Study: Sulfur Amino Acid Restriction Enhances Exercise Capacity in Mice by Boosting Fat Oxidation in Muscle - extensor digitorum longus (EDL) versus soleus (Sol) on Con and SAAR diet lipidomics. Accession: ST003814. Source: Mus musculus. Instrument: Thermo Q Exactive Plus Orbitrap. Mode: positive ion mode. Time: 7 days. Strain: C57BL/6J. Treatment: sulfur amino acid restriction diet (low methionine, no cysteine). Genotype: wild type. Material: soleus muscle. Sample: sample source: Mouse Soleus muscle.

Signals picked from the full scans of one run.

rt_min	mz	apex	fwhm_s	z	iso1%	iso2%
16.81	748.644	1.7e6	11	1	54	15
16.81	468.111	6.8e5	11	1	25	59
16.81	683.521	5.8e5	11	1	44	-
16.81	706.597	4.9e5	11	-	-	-
16.81	762.661	4.6e5	11	1	60	-
16.81	689.201	4.4e5	11	1	45	-
16.81	642.509	3.2e5	10	-	-	-
16.81	479.280	2.9e5	17	1	34	-
16.81	730.266	2.4e5	10	-	-	-
16.81	610.613	2.1e5	29	-	-	-
16.83	656.525	1.9e5	14	-	-	-
16.86	740.639	4.5e5	11	1	51	-
16.86	689.716	2.0e5	7	-	-	-
16.88	714.685	6.6e5	13	1	52	-
16.88	784.763	6.4e5	11	1	58	-
16.88	706.742	5.6e5	10	1	53	-
16.88	255.210	5.1e5	17	1	23	-
16.88	529.461	4.3e5	10	1	36	-
16.88	652.587	4.1e5	13	1	42	-
16.88	798.780	3.9e5	10	1	62	-
16.88	776.821	1.7e5	10	-	-	-
16.90	697.660	4.4e5	11	1	54	-
16.90	540.535	2.3e5	27	-	-	-
16.93	622.613	1.6e6	10	1	45	8
16.93	604.602	6.1e5	10	1	45	-
16.93	739.412	3.5e5	11	1	32	-
16.95	784.665	2.1e5	10	-	-	-
16.95	644.595	1.8e5	8	-	-	-
16.97	630.617	1.1e6	10	1	45	-
16.97	766.654	9.8e5	13	1	44	15
16.97	313.273	5.3e5	14	1	20	-
16.97	690.566	4.9e5	14	1	42	-
16.97	670.610	3.6e5	8	1	48	-
16.97	642.603	2.3e5	8	-	-	-
16.97	656.583	1.8e5	6	-	-	-
16.97	785.668	1.8e5	8	-	-	-
16.97	804.670	1.8e5	17	-	-	-
16.97	597.545	1.7e5	10	-	-	-
16.97	712.644	1.7e5	8	-	-	-
17.00	548.503	1.7e6	10	1	38	-
17.00	666.566	1.3e6	13	1	40	-
17.00	619.527	7.2e5	11	1	40	-
17.00	698.629	6.9e5	8	1	42	-
17.00	535.544	6.0e5	18	1	40	-
17.00	552.571	4.6e5	18	1	41	-
17.00	735.733	2.5e5	10	1	64	-
17.00	696.649	2.5e5	14	-	-	-
17.00	475.414	2.2e5	11	-	-	-
17.02	774.660	1.6e6	8	1	55	15
17.02	709.536	5.7e5	10	1	49	-
17.02	341.304	5.1e5	18	1	26	-
17.02	781.692	1.8e5	109	-	-	-
17.04	786.660	6.5e5	8	1	56	-
17.04	732.613	5.1e5	10	1	40	-
17.04	788.676	4.6e5	8	1	60	-
17.04	581.551	1.8e5	7	-	-	-
17.07	339.289	3.5e5	13	-	-	-
17.09	792.670	8.9e5	13	1	55	20
17.09	645.543	6.1e5	10	1	46	-
17.09	763.468	5.6e5	11	1	39	-
17.09	623.560	1.8e5	7	-	-	-
17.09	830.685	1.7e5	13	-	-	-
17.11	692.582	1.5e6	14	1	47	-
17.11	659.521	1.0e6	8	1	47	-
17.11	710.628	1.0e6	8	1	45	-
17.11	682.598	1.0e6	8	-	-	-
17.11	738.661	9.2e5	10	1	56	-
17.11	605.550	7.5e5	10	1	48	-
17.11	614.493	4.1e5	8	1	43	-
17.11	549.487	3.4e5	10	-	-	-
17.11	690.602	3.3e5	10	1	44	-
17.11	696.613	2.5e5	8	-	-	-
17.11	846.292	2.4e5	8	1	63	-
17.11	695.592	2.2e5	8	-	-	-
17.11	726.623	1.8e5	24	-	-	-
17.14	501.430	1.0e6	10	1	32	-
17.14	549.560	4.7e5	22	1	42	-
17.14	381.299	3.7e5	14	-	-	-
17.14	592.508	3.1e5	18	-	-	-
17.16	566.586	4.1e5	25	1	38	-
17.16	671.558	2.0e5	11	-	-	-
17.18	655.483	4.8e5	10	1	44	-
17.21	730.597	1.2e6	20	1	59	-
17.21	728.581	9.9e5	10	1	49	-
17.21	393.290	1.7e5	140	-	-	-
17.23	758.382	1.2e6	11	1	38	-
17.23	835.505	7.8e5	13	1	41	-
17.23	600.477	6.7e5	25	1	43	-
17.23	702.647	5.2e5	14	-	-	-
17.23	618.617	4.1e5	10	1	58	-
17.25	636.628	1.3e6	8	1	35	-
17.25	586.461	5.8e5	11	1	50	-
17.25	547.345	2.8e5	8	-	-	-
17.25	995.910	2.7e5	13	1	75	-
17.25	747.468	2.5e5	8	1	58	-
17.25	621.628	2.1e5	13	-	-	-
17.25	902.744	1.8e5	15	-	-	-
17.28	718.597	1.2e6	11	1	45	13
17.28	532.411	7.8e5	228	-	-	-
17.28	778.799	2.5e5	11	1	57	-
17.30	709.616	1.1e6	8	1	19	-
17.30	642.566	6.2e5	11	1	39	-
17.30	745.609	4.5e5	10	1	51	-
17.30	721.607	4.2e5	11	1	41	-
17.30	722.628	3.8e5	11	1	54	-
17.30	623.681	3.5e5	8	1	39	-
17.30	818.831	2.8e5	11	1	41	-
17.30	300.231	2.3e5	8	-	-	-
17.32	536.576	1.3e6	8	1	40	-
17.32	575.503	6.7e5	8	1	38	-
17.32	407.315	6.4e5	14	1	28	-
17.32	872.709	4.7e5	11	1	58	-
17.32	752.640	4.3e5	10	1	47	-
17.32	754.596	2.3e5	14	-	-	-
17.35	837.614	9.5e5	8	1	55	17
17.35	924.720	9.4e5	10	1	60	20
17.35	938.735	5.6e5	10	1	63	-
17.35	383.315	4.4e5	10	-	-	-
17.35	854.641	2.9e5	8	-	-	-
17.35	494.529	2.0e5	6	-	-	-
17.35	654.602	1.7e5	14	-	-	-
17.37	692.617	3.1e5	8	-	-	-
17.37	806.686	2.5e5	17	1	58	-
17.37	571.354	2.3e5	7	-	-	-
17.39	986.884	2.2e5	164	-	-	-
17.42	574.461	6.1e5	27	1	48	-
17.42	409.330	2.8e5	10	-	-	-
17.42	565.602	2.8e5	8	-	-	-
17.42	551.539	1.7e5	21	-	-	-
17.44	734.628	1.4e6	8	1	50	-
17.44	711.551	1.2e6	8	1	43	-
17.44	490.461	4.7e5	10	1	36	-
17.44	791.732	4.6e5	134	-	-	-
17.44	771.623	3.7e5	8	1	37	-
17.44	778.655	3.6e5	10	1	45	-
17.44	747.624	3.3e5	8	1	56	-
17.44	601.519	2.8e5	11	-	-	-
17.44	638.644	2.2e5	15	-	-	-
17.44	598.540	2.2e5	13	-	-	-
17.44	905.908	2.1e5	76	-	-	-
17.44	428.336	2.0e5	190	-	-	-
17.44	816.718	1.9e5	52	-	-	-
17.46	921.311	4.3e5	8	1	65	37
17.46	748.644	2.6e5	10	-	-	-
17.46	489.224	2.2e5	194	-	-	-
17.46	928.759	2.2e5	11	1	63	-
17.49	818.733	1.1e6	85	1	52	-
17.49	759.715	9.3e5	229	-	-	-
17.49	641.302	9.0e5	204	-	-	-
17.49	748.790	4.7e5	11	1	52	-
17.49	920.310	3.8e5	8	-	-	-
17.49	670.540	2.7e5	13	-	-	-
17.49	814.775	2.4e5	175	-	-	-
17.49	818.867	1.9e5	8	-	-	-
17.51	878.744	4.2e5	13	-	-	-
17.51	832.699	2.7e5	18	1	56	-
17.51	568.566	2.4e5	32	-	-	-
17.51	677.571	1.9e5	7	-	-	-
17.53	590.493	1.0e6	25	1	49	-
17.53	632.633	8.1e5	10	1	56	-
17.53	767.442	3.3e5	14	-	-	-
17.53	556.529	3.2e5	8	-	-	-
17.53	904.904	2.9e5	83	-	-	-
17.53	501.430	2.8e5	8	-	-	-
17.53	737.747	2.5e5	7	-	-	-
17.56	802.691	7.4e5	11	1	60	-
17.56	814.690	3.7e5	10	1	50	-
17.56	738.504	3.3e5	8	-	-	-
17.56	511.242	2.5e5	7	-	-	-
17.56	760.646	2.2e5	8	-	-	-
17.56	794.685	1.9e5	10	-	-	-
17.58	752.519	1.6e6	8	1	53	14
17.58	623.368	1.2e6	8	1	50	-
17.58	684.612	9.5e5	83	-	-	-
17.58	682.429	5.7e5	8	1	31	-
17.58	341.304	4.8e5	13	-	-	-
17.58	744.613	4.4e5	14	1	57	-
17.58	737.483	3.3e5	7	-	-	-
17.58	701.413	3.2e5	8	-	-	-
17.58	816.704	2.8e5	6	-	-	-
17.58	343.054	2.5e5	7	-	-	-
17.60	740.676	1.0e6	8	1	52	-
17.60	712.644	7.9e5	8	-	-	-
17.60	647.558	5.7e5	8	1	45	-
17.60	661.537	4.1e5	10	-	-	-
17.60	613.271	3.2e5	196	-	-	-
17.60	625.576	2.2e5	13	-	-	-
17.60	698.628	2.0e5	8	-	-	-
17.60	824.654	2.0e5	7	-	-	-
17.60	465.376	1.8e5	172	-	-	-
17.63	271.241	1.1e6	22	1	23	-
17.63	648.607	1.1e6	8	1	46	-
17.63	580.602	4.9e5	17	1	39	-
17.63	563.575	4.9e5	18	1	40	-
17.63	551.503	3.8e5	8	1	40	-
17.65	588.477	1.2e6	21	-	-	-
17.65	904.759	6.2e5	17	1	66	23
17.65	858.717	1.8e5	48	-	-	-
17.67	791.498	4.9e5	13	1	49	-
17.67	834.716	3.7e5	55	-	-	-
17.67	549.487	3.4e5	11	-	-	-
17.67	810.717	2.4e5	11	-	-	-
17.67	494.529	2.0e5	6	-	-	-
17.70	687.552	1.5e6	10	1	43	10
17.70	838.748	1.5e6	11	1	53	16
17.70	383.315	8.0e5	14	1	33	-
17.70	399.177	6.1e5	194	-	-	-
17.70	723.623	4.4e5	10	1	33	-
17.70	747.623	2.7e5	8	-	-	-
17.70	336.325	2.5e5	197	-	-	-
17.70	570.443	2.1e5	6	-	-	-
17.70	876.765	2.0e5	25	1	64	-
17.70	257.226	2.0e5	32	-	-	-
17.72	409.330	1.0e6	13	1	25	-
17.72	577.518	7.3e5	10	1	43	-
17.72	756.612	5.1e5	10	1	49	-
17.72	724.644	4.9e5	8	1	45	-
17.72	754.655	4.9e5	10	1	53	-
17.72	591.395	2.8e5	7	-	-	-
17.72	652.659	2.3e5	13	-	-	-
17.74	694.633	2.3e5	14	-	-	-
17.74	696.685	2.1e5	10	-	-	-
17.74	705.500	2.0e5	17	-	-	-
17.76	770.628	5.8e5	10	1	48	-
17.76	577.591	4.5e5	24	1	49	-
17.76	806.620	2.5e5	18	-	-	-
17.76	820.847	2.0e5	15	-	-	-
17.76	615.496	1.9e5	29	-	-	-
17.79	863.536	9.9e5	10	1	44	-
17.79	529.461	9.2e5	10	1	45	-
17.79	758.629	5.4e5	18	-	-	-
17.79	930.775	5.4e5	15	1	58	-
17.79	594.618	4.8e5	24	1	45	-
17.79	994.329	2.8e5	7	1	82	-
17.79	884.733	2.8e5	14	1	57	-
17.79	816.719	1.9e5	11	-	-	-
17.81	786.413	8.9e5	13	1	36	-
17.81	737.647	8.8e5	8	-	-	-
17.81	727.565	6.1e5	8	1	55	-
17.81	784.457	5.1e5	10	-	-	-
17.81	699.602	4.9e5	130	-	-	-
17.81	780.671	3.5e5	10	1	46	-
17.81	792.604	3.3e5	24	1	57	-
17.81	847.736	2.5e5	22	1	53	-
17.81	664.659	2.0e5	11	-	-	-
17.81	779.592	1.8e5	48	-	-	-
17.81	665.700	1.8e5	42	-	-	-
17.81	397.138	1.7e5	6	-	-	-
17.81	751.663	1.7e5	7	-	-	-
17.83	713.567	1.2e6	11	1	50	12
17.83	786.707	2.4e5	141	1	58	-
17.83	603.534	2.4e5	13	-	-	-
17.83	835.720	2.0e5	53	-	-	-
17.83	572.524	2.0e5	20	-	-	-
17.83	860.878	1.7e5	7	-	-	-
17.86	670.597	1.1e6	11	1	43	-
17.86	786.651	5.6e5	10	1	60	-
17.86	699.547	4.9e5	8	1	48	-
17.86	800.668	4.3e5	8	1	54	-
17.86	749.639	3.5e5	10	-	-	-
17.86	575.503	3.3e5	38	1	50	-
17.86	269.226	2.5e5	25	-	-	-
17.86	853.728	2.0e5	31	-	-	-
17.88	814.669	7.5e5	10	1	62	-
17.88	880.760	4.8e5	14	-	-	-
17.88	759.633	3.4e5	18	-	-	-
17.88	869.720	1.7e5	35	-	-	-
17.90	435.346	2.2e5	10	-	-	-
17.90	852.728	2.1e5	14	-	-	-
17.90	850.785	1.8e5	154	-	-	-
17.93	602.493	1.4e6	20	1	48	22
17.93	762.660	5.6e5	8	1	52	-
17.93	589.480	5.5e5	29	-	-	-
17.93	739.584	4.2e5	10	1	48	-
17.93	910.749	3.2e5	15	1	60	-
17.93	628.587	2.0e5	8	-	-	-
17.93	601.518	2.0e5	32	-	-	-
17.93	873.753	1.9e5	10	1	80	-
17.95	816.705	8.9e5	11	1	59	-
17.95	300.231	4.7e5	17	-	-	-
17.95	314.247	3.0e5	17	-	-	-
17.95	522.560	2.3e5	8	-	-	-
17.97	906.775	9.9e5	14	1	66	-
17.97	878.743	4.7e5	14	1	83	-
17.97	784.645	3.7e5	15	1	45	-
17.97	381.166	3.4e5	183	-	-	-
17.97	584.503	2.4e5	7	-	-	-
18.00	860.731	5.7e5	53	1	66	-
18.00	437.471	2.4e5	18	-	-	-
18.00	855.743	2.3e5	28	-	-	-
18.02	626.571	5.1e5	11	1	49	-
18.02	512.503	4.2e5	10	1	33	-
18.02	892.904	2.8e5	20	1	58	-
18.02	962.678	2.6e5	8	1	58	-
18.02	878.780	2.0e5	18	1	65	-
18.02	256.263	2.0e5	34	-	-	-
18.02	601.481	1.8e5	11	-	-	-
18.04	836.733	7.9e5	32	1	62	-
18.04	527.482	5.9e5	11	1	36	-
18.04	790.836	3.5e5	11	1	64	-
18.04	553.519	2.7e5	7	-	-	-
18.04	831.725	1.9e5	8	-	-	-
18.04	976.694	1.8e5	6	-	-	-
18.07	570.545	3.6e5	10	-	-	-
18.07	419.242	3.6e5	161	-	-	-
18.07	273.257	1.9e5	54	-	-	-
18.07	877.804	1.8e5	73	-	-	-
18.07	898.785	1.7e5	66	-	-	-
18.07	901.804	1.7e5	101	-	-	-
18.09	772.644	1.5e6	10	1	52	-
18.09	840.764	1.0e6	10	1	44	16
18.09	583.425	6.3e5	8	1	45	-
18.09	932.791	6.0e5	14	1	68	24
18.09	551.503	3.1e5	10	-	-	-
18.09	795.474	2.8e5	15	-	-	-
18.09	740.676	2.7e5	11	-	-	-
18.09	705.601	2.6e5	7	-	-	-
18.09	842.721	2.4e5	11	1	60	-
18.09	689.568	2.4e5	7	-	-	-
18.11	754.691	1.2e6	11	1	52	-
18.11	584.561	5.2e5	10	-	-	-
18.11	768.708	4.5e5	11	1	48	-
18.11	904.759	4.5e5	15	1	65	-
18.11	529.461	3.7e5	7	-	-	-
18.11	458.180	2.1e5	137	-	-	-
18.14	608.633	4.7e5	20	-	-	-
18.14	904.795	2.7e5	21	1	68	-
18.16	862.748	1.7e6	36	1	60	-
18.16	886.748	1.2e6	15	1	64	-
18.16	766.691	1.2e6	13	1	58	-
18.16	738.660	7.7e5	6	1	66	-
18.16	591.607	4.3e5	18	1	37	-
18.16	411.346	3.7e5	13	-	-	-
18.16	918.920	3.7e5	27	1	66	-
18.16	849.753	3.1e5	10	1	47	-
18.16	819.530	2.6e5	7	-	-	-
18.16	932.826	2.6e5	34	1	72	-
18.16	948.857	2.4e5	43	1	75	-
18.16	750.650	1.9e5	13	-	-	-
18.16	936.857	1.9e5	11	-	-	-
18.16	609.581	1.7e5	10	-	-	-
18.18	577.518	5.6e5	10	1	39	-
18.18	678.711	5.2e5	25	1	50	-
18.18	743.676	3.6e5	57	1	47	-
18.18	810.659	2.0e5	18	-	-	-
18.18	872.736	1.9e5	10	-	-	-
18.18	871.735	1.9e5	20	-	-	-
18.18	856.741	1.8e5	32	-	-	-
18.21	794.722	1.5e6	11	1	59	15
18.21	759.671	1.5e6	147	1	47	-
18.21	715.583	6.3e5	11	1	44	-
18.21	816.718	2.6e5	18	-	-	-
18.21	790.702	2.5e5	10	1	55	-
18.21	609.637	2.3e5	25	-	-	-
18.21	930.774	2.2e5	10	-	-	-
18.21	775.736	2.0e5	155	-	-	-
18.21	696.685	1.8e5	14	-	-	-
18.23	647.989	5.7e5	11	1	43	-
18.23	437.362	3.3e5	13	-	-	-
18.23	738.745	2.2e5	168	-	-	-
18.23	685.433	2.1e5	8	-	-	-
18.23	685.414	2.0e5	7	-	-	-
18.23	970.842	1.7e5	27	1	83	-
18.25	681.418	1.2e6	10	1	39	22
18.25	800.667	1.1e6	10	1	69	25
18.25	730.681	8.9e5	103	-	-	-
18.25	646.936	7.6e5	7	1	42	-
18.25	669.439	6.4e5	11	1	50	-
18.25	528.477	6.1e5	10	1	33	-
18.25	522.560	4.6e5	8	-	-	-
18.25	511.450	4.2e5	10	1	49	-
18.25	760.718	3.0e5	173	-	-	-
18.25	283.262	2.9e5	194	-	-	-
18.25	739.702	2.9e5	160	-	-	-
18.25	958.842	2.8e5	22	-	-	-
18.25	598.555	2.6e5	7	-	-	-
18.25	806.685	2.4e5	11	-	-	-
18.25	908.790	2.3e5	15	1	71	-
18.25	659.599	2.2e5	102	-	-	-
18.25	526.431	2.1e5	187	-	-	-
18.25	875.767	2.0e5	14	-	-	-
18.25	763.560	1.9e5	11	-	-	-
18.28	912.764	1.0e6	14	1	63	-
18.28	766.775	7.9e5	156	-	-	-
18.28	741.599	7.9e5	11	1	49	-
18.28	775.663	7.8e5	20	-	-	-
18.28	764.675	7.0e5	6	1	62	-
18.28	821.741	5.9e5	13	-	-	-
18.28	605.623	4.5e5	21	1	41	-
18.28	897.751	3.6e5	13	1	50	-
18.28	546.284	3.3e5	138	-	-	-
18.28	974.873	2.8e5	45	-	-	-
18.28	895.736	2.7e5	34	-	-	-
18.28	708.511	2.3e5	18	-	-	-
18.28	811.702	2.3e5	134	-	-	-
18.28	556.507	1.9e5	18	-	-	-
18.28	921.750	1.7e5	11	-	-	-
18.30	784.728	1.1e6	138	1	58	-
18.30	539.482	8.9e5	8	1	35	-
18.30	647.980	5.2e5	7	-	-	-
